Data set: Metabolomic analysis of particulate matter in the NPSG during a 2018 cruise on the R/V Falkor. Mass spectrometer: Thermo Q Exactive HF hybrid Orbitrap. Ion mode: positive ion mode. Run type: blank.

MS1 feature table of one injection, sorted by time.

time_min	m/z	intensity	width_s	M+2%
20.19	443.904	1.3e5	12	-
20.19	657.802	1.1e5	7	-
20.21	560.858	2.7e5	13	-
20.21	537.874	2.6e5	9	-
20.21	549.367	2.1e5	8	-
20.21	626.298	2.0e5	12	-
20.21	604.817	1.8e5	7	-
20.21	509.348	1.6e5	17	-
20.21	700.798	1.6e5	23	-
20.21	743.750	1.4e5	20	-
20.22	622.358	3.0e5	40	-
20.22	130.134	2.3e5	54	-
20.22	629.842	2.2e5	5	-
20.22	695.788	1.7e5	6	-
20.22	895.785	1.4e5	12	-
20.22	443.839	1.1e5	6	-
20.22	421.870	1.1e5	4	-
20.22	776.765	9.7e4	5	-
20.23	799.779	1.7e5	5	-
20.25	772.285	1.7e5	11	-
20.25	664.786	1.6e5	9	-
20.25	360.922	1.2e5	27	-
20.25	273.738	1.1e5	7	-
20.26	529.356	2.0e5	43	-
20.26	498.357	1.2e5	13	-
20.28	527.824	2.0e5	11	-
20.29	447.348	1.7e5	5	-
20.29	141.001	1.5e5	12	-
20.29	697.761	1.4e5	10	-
20.31	540.348	3.0e5	29	-
20.31	83.536	1.9e5	9	-
20.31	83.038	1.8e5	17	-
20.31	613.780	1.6e5	12	-
20.31	556.851	1.5e5	12	-
20.32	865.785	2.7e5	13	-
20.32	688.303	2.3e5	14	-
20.32	795.738	1.6e5	18	-
20.32	706.778	1.2e5	10	-
20.34	104.009	3.0e5	20	-
20.34	94.547	1.8e5	11	-
